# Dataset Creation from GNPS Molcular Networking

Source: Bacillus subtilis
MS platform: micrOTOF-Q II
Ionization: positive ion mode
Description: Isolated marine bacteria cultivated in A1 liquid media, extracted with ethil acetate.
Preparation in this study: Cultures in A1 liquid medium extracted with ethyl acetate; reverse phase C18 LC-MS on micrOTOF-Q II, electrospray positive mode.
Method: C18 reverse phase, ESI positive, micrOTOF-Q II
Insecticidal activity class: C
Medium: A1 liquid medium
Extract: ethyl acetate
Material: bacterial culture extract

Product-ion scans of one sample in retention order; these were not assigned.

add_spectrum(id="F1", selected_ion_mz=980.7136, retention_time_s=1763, peaks=[(108.042,3),(113.087,2),(133.087,7),(304.128,2),(304.255,4),(321.188,2),(351.315,2),(375.244,3),(384.084,2),(385.178,2),(441.266,3),(461.514,4),(478.334,2),(479.280,6),(485.451,2),(486.381,3),(494.304,3),(501.266,7),(502.271,6),(522.364,2),(535.463,3),(561.260,2),(581.390,2),(671.475,4),(706.354,3),(736.365,2),(827.427,2),(856.925,3),(861.593,2),(951.469,2),(952.808,3),(963.676,5),(964.669,13),(965.694,8),(976.147,3),(980.708,100)])

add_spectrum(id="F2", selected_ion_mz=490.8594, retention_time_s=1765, peaks=[(95.079,12),(101.068,21),(105.065,16),(109.098,28),(110.100,17),(111.089,23),(113.027,16),(121.027,12),(135.127,15),(138.096,13),(253.210,14),(259.106,13),(277.230,13),(279.069,12),(294.247,14),(299.720,14),(306.290,16),(313.225,19),(319.238,18),(336.265,13),(338.273,16),(358.234,13),(359.269,15),(365.286,15),(378.357,13),(401.313,13),(410.204,13),(419.240,17),(422.354,18),(423.318,34),(436.323,15),(455.341,41),(457.226,16),(471.329,18),(475.302,15),(489.319,100)])

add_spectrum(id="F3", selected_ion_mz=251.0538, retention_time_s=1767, peaks=[(95.041,87),(113.008,30),(120.955,17),(121.156,9),(130.037,81),(138.992,33),(152.062,68),(153.072,100),(169.058,47),(215.025,40)])

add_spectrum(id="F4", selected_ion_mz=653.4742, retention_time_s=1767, peaks=[(101.054,2),(105.069,2),(109.063,2),(133.097,2),(270.026,2),(283.194,2),(291.209,3),(309.281,4),(324.197,2),(338.242,2),(350.324,2),(373.273,2),(380.333,31),(381.331,15),(382.337,8),(383.322,2),(411.393,2),(412.340,3),(413.285,2),(431.278,60),(432.277,14),(433.272,4),(449.268,2),(450.300,2),(479.287,3),(480.299,2),(501.266,2),(510.455,2),(533.300,2),(581.453,2),(637.334,4),(639.452,2),(650.587,43),(651.406,6),(651.591,46),(653.474,100)])

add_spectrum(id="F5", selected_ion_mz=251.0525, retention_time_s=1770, peaks=[(91.047,49),(93.066,35),(95.041,73),(114.011,20),(115.958,46),(119.077,40),(126.066,23),(131.040,17),(140.057,33),(150.059,41),(152.064,100),(154.068,42),(232.027,25),(251.053,95)])

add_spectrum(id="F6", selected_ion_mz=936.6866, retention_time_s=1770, peaks=[(111.120,36),(133.082,56),(134.098,32),(281.193,25),(327.230,30),(350.287,26),(353.214,27),(355.245,25),(412.396,28),(416.438,24),(418.131,31),(423.397,32),(424.326,23),(431.114,30),(432.230,23),(443.364,33),(444.350,25),(461.270,24),(499.377,26),(505.298,28),(541.182,27),(547.521,24),(550.494,34),(559.378,30),(562.404,25),(579.442,26),(589.352,28),(602.177,24),(691.315,39),(725.424,28),(803.350,26),(867.660,27),(919.258,33),(920.627,46),(921.649,100),(922.635,26)])

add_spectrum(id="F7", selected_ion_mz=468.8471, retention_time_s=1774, peaks=[(81.066,17),(95.089,14),(107.085,23),(110.086,18),(117.078,35),(131.087,10),(145.110,14),(162.124,13),(186.111,12),(277.157,10),(284.180,16),(297.256,9),(301.094,15),(320.904,13),(329.318,10),(345.295,10),(350.241,12),(357.132,16),(362.371,11),(363.278,18),(377.257,11),(383.310,16),(393.325,10),(410.327,10),(416.313,11),(422.456,13),(429.302,13),(435.349,22),(437.237,10),(449.442,10),(450.396,10),(452.360,12),(453.331,14),(466.329,56),(466.532,100),(467.311,54)])

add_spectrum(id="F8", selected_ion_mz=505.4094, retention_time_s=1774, peaks=[(100.072,26),(102.088,22),(105.082,36),(107.090,22),(109.100,24),(111.110,25),(121.100,20),(133.090,20),(136.119,19),(145.083,23),(265.221,21),(281.210,20),(305.153,19),(309.233,22),(336.312,23),(346.217,24),(352.262,21),(355.265,30),(357.137,27),(357.270,21),(360.172,26),(360.254,31),(415.378,19),(435.326,24),(437.340,21),(441.258,21),(455.338,25),(460.376,24),(463.330,21),(464.343,19),(465.349,46),(469.322,36),(471.349,53),(486.306,46),(488.338,21),(503.305,100)])

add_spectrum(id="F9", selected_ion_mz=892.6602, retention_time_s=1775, peaks=[(119.078,36),(318.080,32),(351.103,32),(371.356,33),(373.294,43),(395.213,29),(423.352,43),(424.342,29),(436.321,29),(438.285,37),(460.336,34),(471.272,34),(483.376,39),(487.318,100),(501.380,38),(502.310,32),(504.520,42),(507.374,33),(513.267,62),(545.329,36),(546.446,38),(559.141,32),(579.438,38),(586.315,32),(621.463,35),(627.490,32),(636.115,39),(695.572,38),(738.428,30),(741.425,32),(790.560,36),(833.566,49),(868.557,33),(876.613,42),(877.589,49),(889.303,36)])

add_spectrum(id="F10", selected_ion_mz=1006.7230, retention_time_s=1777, peaks=[(65.993,3),(101.057,85),(142.113,3),(291.215,3),(295.220,4),(302.100,4),(311.315,4),(328.184,3),(357.155,4),(437.304,3),(484.361,3),(485.329,4),(492.331,3),(499.256,3),(501.258,7),(502.391,4),(523.304,3),(532.203,4),(533.304,3),(545.309,4),(607.429,4),(609.392,3),(618.253,3),(647.673,17),(648.670,9),(649.684,4),(661.616,3),(675.442,3),(791.740,4),(809.735,5),(810.722,4),(811.742,4),(989.664,4),(990.671,9),(991.711,7),(1006.713,100)])

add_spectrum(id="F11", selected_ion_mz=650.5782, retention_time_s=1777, peaks=[(91.051,2),(95.087,4),(101.060,4),(105.064,3),(130.041,4),(133.100,2),(281.184,2),(290.076,2),(295.219,2),(305.236,2),(307.262,32),(308.265,12),(309.182,2),(309.277,2),(319.299,1),(338.239,1),(350.311,1),(353.264,2),(362.024,2),(380.331,44),(381.331,15),(382.349,4),(395.306,2),(479.287,6),(480.289,3),(509.462,2),(527.390,2),(577.471,1),(597.448,2),(615.477,3),(631.455,2),(633.459,12),(634.459,4),(647.376,2),(648.428,3),(650.585,100)])

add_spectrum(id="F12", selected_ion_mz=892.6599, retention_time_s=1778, peaks=[(108.041,26),(117.104,29),(118.064,22),(133.084,38),(158.106,24),(270.041,20),(283.306,27),(293.275,21),(309.195,22),(309.723,24),(313.275,22),(322.273,22),(327.254,29),(361.223,23),(395.802,31),(397.238,23),(405.171,28),(423.280,24),(424.294,21),(440.313,20),(459.362,21),(502.278,28),(503.344,20),(505.353,27),(506.417,23),(507.328,21),(507.465,24),(541.305,24),(555.331,23),(580.334,22),(682.640,21),(759.473,20),(834.573,21),(876.663,36),(877.624,100),(878.658,67)])

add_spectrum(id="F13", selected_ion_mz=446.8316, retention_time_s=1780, peaks=[(91.051,10),(105.067,9),(109.144,7),(114.060,10),(133.096,9),(165.169,14),(255.174,11),(263.169,10),(277.201,12),(289.183,15),(291.194,26),(298.183,11),(299.241,12),(304.220,9),(308.274,9),(311.233,9),(325.276,8),(336.301,14),(361.269,10),(365.306,7),(379.240,8),(391.238,7),(395.340,8),(404.283,11),(409.271,14),(410.357,12),(411.313,19),(413.185,8),(413.334,10),(420.288,9),(427.330,8),(429.250,11),(429.372,17),(431.267,17),(444.314,12),(445.315,100)])

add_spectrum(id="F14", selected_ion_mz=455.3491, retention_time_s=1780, peaks=[(95.083,2),(96.050,2),(108.080,12),(115.081,2),(122.091,3),(268.288,3),(273.030,48),(274.036,10),(286.309,5),(294.285,3),(305.244,5),(314.058,3),(322.275,89),(327.210,2),(413.183,100),(414.195,22),(415.207,4),(437.394,8),(438.378,3),(453.351,4),(455.343,16)])

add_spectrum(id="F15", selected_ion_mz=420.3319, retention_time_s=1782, peaks=[(91.048,2),(95.080,3),(99.042,3),(101.056,47),(103.036,3),(109.096,9),(113.117,2),(127.112,7),(130.091,3),(133.059,2),(143.085,2),(147.808,2),(149.023,5),(171.142,100),(172.141,9),(251.043,5),(269.259,2),(277.218,29),(278.223,3),(279.235,2),(288.086,3),(295.227,19),(296.228,9),(297.240,7),(302.106,20),(303.098,8),(321.129,3),(334.249,3),(348.291,3),(353.237,3),(360.264,2),(365.301,9),(366.312,5),(367.318,4),(383.340,2),(401.280,3)])

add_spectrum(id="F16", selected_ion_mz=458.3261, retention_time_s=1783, peaks=[(108.082,11),(126.090,3),(136.078,3),(137.079,2),(294.295,3),(304.256,2),(322.274,100),(323.277,20),(324.284,4),(456.348,3)])

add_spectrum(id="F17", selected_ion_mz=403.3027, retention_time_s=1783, peaks=[(94.057,17),(95.080,21),(101.056,17),(103.047,12),(107.074,30),(111.025,16),(113.088,13),(128.117,12),(129.015,19),(133.111,18),(138.998,15),(157.008,14),(171.137,26),(185.075,17),(277.215,69),(278.209,13),(278.313,13),(279.209,21),(283.265,14),(287.173,13),(295.224,100),(296.234,24),(299.253,23),(300.147,15),(300.260,15),(320.308,16),(327.247,12),(329.281,20),(338.339,14),(348.296,15),(351.256,13),(351.358,16),(364.324,15),(365.304,25),(366.320,19),(401.300,22)])

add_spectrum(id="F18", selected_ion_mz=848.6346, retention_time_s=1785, peaks=[(105.038,5),(133.086,29),(134.103,5),(152.101,4),(255.170,5),(261.170,5),(285.293,10),(286.277,10),(291.277,5),(299.255,7),(309.702,5),(329.303,6),(330.318,5),(337.175,5),(353.280,6),(355.350,6),(373.179,14),(373.333,6),(374.261,5),(394.293,8),(411.357,6),(423.301,7),(436.293,30),(438.313,7),(458.317,7),(459.305,12),(460.357,8),(461.276,5),(519.339,5),(520.350,7),(573.430,5),(831.603,20),(832.608,67),(833.617,21),(834.607,9),(848.629,100)])

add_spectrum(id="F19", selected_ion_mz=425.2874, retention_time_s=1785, peaks=[(365.210,1),(423.306,19),(425.288,100)])

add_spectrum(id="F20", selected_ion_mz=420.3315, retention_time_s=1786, peaks=[(91.053,3),(95.080,7),(99.046,5),(101.058,54),(102.057,7),(105.069,9),(107.085,4),(111.076,4),(113.091,4),(115.077,4),(121.098,3),(129.082,8),(136.076,3),(149.030,4),(171.140,100),(172.137,14),(251.047,9),(260.167,3),(273.207,3),(277.215,24),(278.229,11),(280.227,3),(281.211,6),(284.161,3),(294.236,7),(295.224,28),(296.240,10),(302.107,22),(303.107,5),(347.296,8),(357.302,3),(365.306,40),(366.301,12),(367.297,4),(382.357,3),(418.243,3)])

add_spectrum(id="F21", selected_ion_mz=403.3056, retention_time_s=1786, peaks=[(95.094,16),(97.065,17),(105.069,15),(107.092,17),(109.129,25),(111.104,15),(112.003,17),(130.064,14),(139.030,13),(139.117,20),(157.008,24),(260.206,17),(273.219,17),(277.222,61),(278.231,14),(281.245,32),(282.230,22),(293.260,17),(295.234,100),(296.229,15),(299.263,15),(303.329,12),(305.155,14),(315.138,12),(343.830,11),(347.289,28),(351.287,18),(360.059,17),(361.076,17),(364.295,15),(365.315,29),(367.210,14),(367.399,22),(371.335,15),(374.399,12),(401.277,17)])

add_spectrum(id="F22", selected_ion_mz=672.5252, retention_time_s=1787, peaks=[(107.086,2),(109.098,2),(133.083,3),(283.249,4),(284.290,3),(309.188,4),(353.205,2),(371.225,5),(415.251,5),(459.277,100),(460.286,23),(461.300,5),(462.294,2),(635.516,2),(655.485,4),(656.508,2),(672.525,86)])

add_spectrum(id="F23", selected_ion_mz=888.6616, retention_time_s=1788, peaks=[(101.060,3),(104.084,4),(278.866,4),(331.244,6),(333.220,3),(337.734,5),(364.265,4),(367.334,3),(389.298,3),(395.274,4),(406.295,3),(407.320,4),(413.280,6),(423.312,6),(448.265,3),(457.309,3),(458.358,3),(459.384,4),(464.317,5),(471.306,3),(473.190,3),(481.455,3),(483.251,9),(498.307,6),(499.381,8),(501.269,100),(501.595,4),(502.270,10),(502.415,3),(561.415,5),(579.574,3),(585.919,5),(642.409,3),(652.183,5),(806.520,3),(872.522,3)])

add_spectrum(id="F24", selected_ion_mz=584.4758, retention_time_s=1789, peaks=[(101.055,12),(103.035,3),(107.087,4),(111.110,3),(114.128,3),(117.086,5),(133.082,9),(136.079,3),(157.099,6),(291.237,3),(297.149,4),(310.135,4),(311.197,3),(315.281,3),(327.210,7),(355.230,3),(355.376,3),(357.133,3),(371.227,100),(372.032,4),(372.232,25),(373.073,3),(373.233,7),(374.231,4),(385.282,4),(413.294,4),(451.334,4),(471.338,3),(566.513,3),(567.460,7),(568.439,5),(570.442,3),(581.419,3),(582.336,4),(582.619,3),(584.474,31)])

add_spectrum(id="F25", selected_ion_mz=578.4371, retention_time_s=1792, peaks=[(95.090,22),(101.076,31),(104.997,23),(106.054,21),(107.081,23),(115.070,20),(117.094,46),(249.169,20),(264.163,31),(270.078,24),(291.213,98),(292.216,36),(298.264,21),(304.307,27),(340.150,27),(349.261,100),(350.255,26),(369.131,22),(396.241,39),(398.314,31),(403.192,24),(407.295,58),(442.341,20),(465.336,31),(488.268,20),(493.367,25),(520.192,28),(521.185,48),(525.401,22),(531.401,46),(550.335,21),(561.307,22),(564.388,22),(575.365,42),(576.417,30),(576.548,23)])

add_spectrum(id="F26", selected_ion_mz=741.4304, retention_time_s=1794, peaks=[(108.043,15),(112.084,7),(117.082,7),(144.101,12),(270.030,7),(272.157,11),(273.182,11),(291.210,13),(322.262,6),(343.221,16),(344.215,10),(349.255,10),(350.273,50),(351.267,28),(353.266,78),(354.269,8),(357.200,7),(371.224,19),(391.213,9),(407.316,9),(413.172,10),(423.291,7),(479.292,10),(514.308,19),(521.405,14),(542.331,15),(603.537,9),(642.367,17),(672.421,6),(675.419,6),(695.427,8),(713.431,100),(714.447,51),(715.432,18),(738.516,21),(739.486,32)])

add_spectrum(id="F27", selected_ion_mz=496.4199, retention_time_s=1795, peaks=[(130.040,13),(270.310,3),(283.174,21),(284.189,2),(494.328,2),(494.565,100)])

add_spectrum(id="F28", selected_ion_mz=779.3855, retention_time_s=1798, peaks=[(107.066,2),(108.043,2),(109.105,2),(251.048,4),(270.224,2),(283.241,2),(294.228,1),(314.109,2),(316.115,1),(332.233,2),(344.270,1),(357.225,2),(386.286,2),(389.291,2),(391.211,4),(391.321,3),(392.202,2),(392.299,2),(393.287,2),(424.799,2),(426.353,2),(444.258,2),(464.861,1),(469.323,2),(585.737,2),(592.540,2),(608.264,1),(610.329,2),(644.152,1),(645.425,2),(680.333,2),(707.341,2),(708.325,4),(729.440,2),(765.527,1),(779.383,100)])

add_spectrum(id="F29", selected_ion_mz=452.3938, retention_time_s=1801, peaks=[(83.089,7),(109.094,12),(121.096,7),(124.046,6),(133.084,23),(134.082,8),(137.097,7),(140.034,7),(191.150,6),(263.240,8),(273.039,17),(274.026,11),(290.139,7),(293.176,14),(301.276,100),(302.290,17),(311.254,7),(319.152,7),(333.262,7),(359.323,48),(360.323,10),(364.345,7),(367.415,9),(372.305,9),(377.318,11),(399.325,11),(413.186,34),(414.186,10),(416.302,12),(417.337,6),(433.366,7),(434.350,7),(435.363,51),(436.393,6),(437.326,7),(450.379,15)])

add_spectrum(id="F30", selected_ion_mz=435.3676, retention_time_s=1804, peaks=[(105.067,54),(107.072,31),(109.094,44),(111.146,24),(113.131,26),(119.088,43),(135.086,22),(154.118,33),(165.017,29),(175.112,23),(251.041,21),(252.063,32),(261.031,27),(264.275,32),(267.265,23),(268.250,28),(269.242,27),(274.098,28),(277.214,26),(295.219,30),(301.259,22),(302.060,25),(309.236,23),(322.285,27),(332.085,33),(341.326,23),(343.287,32),(347.253,26),(365.308,42),(366.314,36),(399.296,30),(401.352,23),(419.448,24),(432.178,22),(433.195,100),(433.319,46)])

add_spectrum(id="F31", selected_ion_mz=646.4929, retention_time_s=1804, peaks=[(91.056,6),(107.073,8),(110.056,6),(119.056,5),(121.068,11),(130.065,6),(269.168,6),(291.223,31),(292.230,9),(293.179,15),(294.172,7),(301.302,6),(311.186,73),(312.180,11),(331.261,24),(332.268,7),(335.268,9),(346.270,5),(349.267,6),(355.209,15),(369.226,12),(380.310,6),(437.328,26),(438.335,13),(479.287,16),(491.282,29),(492.292,12),(495.364,20),(495.499,6),(496.352,7),(629.455,51),(630.464,23),(631.431,10),(643.389,6),(644.477,15),(646.490,100)])

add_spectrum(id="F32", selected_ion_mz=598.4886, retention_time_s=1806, peaks=[(109.096,11),(117.092,10),(119.082,7),(121.098,8),(269.245,7),(273.242,100),(274.246,21),(279.180,7),(293.264,7),(293.703,7),(301.272,7),(311.189,14),(315.313,6),(321.098,7),(327.225,6),(331.273,26),(332.280,18),(350.296,13),(371.288,6),(389.323,8),(393.286,11),(407.339,16),(409.280,6),(415.258,10),(422.053,6),(439.342,6),(449.315,8),(454.828,7),(479.287,27),(509.385,7),(581.470,23),(582.463,7),(583.440,10),(588.917,6),(596.369,10),(596.548,8)])

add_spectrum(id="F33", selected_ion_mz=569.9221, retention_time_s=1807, peaks=[(105.066,26),(111.065,10),(117.099,17),(125.134,12),(260.242,11),(274.999,10),(281.099,19),(291.227,12),(311.216,10),(327.209,12),(338.288,11),(349.253,12),(371.234,100),(372.244,37),(399.196,11),(399.306,12),(401.349,14),(407.296,25),(408.307,10),(439.364,10),(444.324,10),(451.297,13),(476.260,17),(501.284,14),(514.461,14),(519.366,13),(522.229,10),(537.488,10),(551.342,15),(553.417,10),(554.459,17),(555.396,17),(555.596,10),(567.387,22),(567.628,48),(568.397,26)])

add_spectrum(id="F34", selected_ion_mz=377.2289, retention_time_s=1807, peaks=[(100.082,13),(105.059,6),(122.107,15),(150.054,11),(156.142,100),(156.820,6),(157.147,9),(173.046,5),(235.184,6),(260.158,13),(271.216,12),(271.755,6),(277.149,5),(283.115,12),(299.093,6),(299.218,23),(305.159,7),(313.281,12),(315.806,14),(341.256,16),(343.295,8),(344.207,19),(345.156,5),(350.305,21),(359.255,23),(360.959,6),(362.279,9),(362.688,6),(363.343,19),(375.190,15),(375.274,13),(375.380,19)])

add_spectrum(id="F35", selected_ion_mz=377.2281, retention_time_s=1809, peaks=[(93.066,18),(100.075,28),(105.061,17),(107.081,36),(116.053,17),(119.076,8),(151.098,17),(156.139,100),(157.132,7),(204.947,16),(265.144,19),(272.128,18),(284.235,10),(288.261,12),(291.207,18),(299.132,11),(299.217,14),(313.228,8),(318.264,18),(323.249,13),(325.171,11),(326.281,13),(333.268,13),(334.314,14),(335.154,21),(343.275,11),(348.278,13),(350.309,15),(360.038,6),(361.304,21),(362.286,15),(363.311,9),(373.277,8),(374.995,7),(375.282,25),(375.386,9)])

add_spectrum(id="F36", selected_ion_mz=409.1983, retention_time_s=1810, peaks=[(90.059,3),(95.044,5),(97.100,3),(99.029,4),(105.073,2),(107.074,3),(109.919,3),(111.079,3),(124.071,4),(125.094,3),(130.153,3),(131.115,4),(133.081,6),(147.108,3),(152.067,3),(153.071,12),(175.014,3),(180.063,3),(251.044,100),(252.048,18),(266.252,2),(272.027,3),(315.292,26),(316.284,4),(317.286,3),(324.302,4),(333.294,6),(354.256,3),(356.272,3),(373.319,2),(375.335,4),(391.205,4),(391.340,30),(392.353,5),(392.455,5),(407.301,4)])

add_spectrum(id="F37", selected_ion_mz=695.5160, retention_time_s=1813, peaks=[(107.096,22),(117.086,17),(133.088,23),(277.218,69),(278.218,17),(291.222,25),(295.223,70),(299.257,21),(307.273,22),(309.278,22),(347.026,16),(349.261,41),(351.261,42),(357.144,22),(366.261,44),(369.262,34),(401.989,16),(407.302,35),(421.263,19),(433.305,16),(480.280,28),(483.339,18),(484.353,17),(509.430,23),(533.364,34),(551.495,27),(553.382,16),(645.457,23),(661.466,18),(663.510,19),(677.551,41),(678.568,28),(679.399,16),(680.453,20),(692.497,22),(693.464,100)])

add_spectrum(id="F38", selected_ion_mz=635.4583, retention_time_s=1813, peaks=[(107.082,20),(130.040,53),(262.191,23),(265.054,18),(286.189,18),(288.088,19),(315.235,21),(327.194,25),(337.260,38),(353.219,26),(355.258,24),(367.285,23),(369.374,37),(377.304,27),(378.324,28),(380.329,44),(389.292,22),(393.314,28),(395.322,18),(436.310,23),(455.345,22),(480.293,23),(500.384,20),(501.276,34),(523.469,18),(579.466,67),(580.471,36),(597.489,31),(598.486,28),(601.400,24),(603.610,18),(616.455,24),(619.470,20),(620.557,19),(632.417,48),(633.450,100)])

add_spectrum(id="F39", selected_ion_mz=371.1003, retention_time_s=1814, peaks=[(95.084,25),(99.094,12),(101.044,12),(103.059,14),(106.091,54),(111.042,12),(112.107,15),(147.071,19),(248.981,14),(267.000,20),(268.978,39),(269.279,18),(283.025,12),(284.049,18),(285.005,23),(286.018,30),(296.280,17),(300.072,13),(301.269,14),(305.029,14),(310.321,15),(311.284,40),(317.200,17),(317.277,19),(318.301,14),(324.326,12),(329.182,15),(335.285,22),(351.256,18),(354.205,16),(354.343,33),(355.074,35),(355.321,21),(368.419,52),(369.302,100),(369.416,89)])

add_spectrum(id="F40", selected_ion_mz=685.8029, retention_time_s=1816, peaks=[(105.072,29),(109.098,27),(110.053,43),(119.086,28),(301.270,100),(309.208,66),(310.207,24),(319.834,23),(345.294,47),(353.205,31),(358.759,24),(365.286,24),(371.209,49),(372.241,28),(373.248,34),(397.368,27),(411.249,63),(412.263,43),(474.371,28),(479.288,33),(487.332,41),(488.315,23),(496.399,27),(504.304,32),(535.422,35),(553.383,34),(564.947,25),(585.409,32),(589.445,24),(590.365,24),(600.489,27),(667.561,25),(669.505,98),(673.446,39),(683.414,78),(683.620,24)])
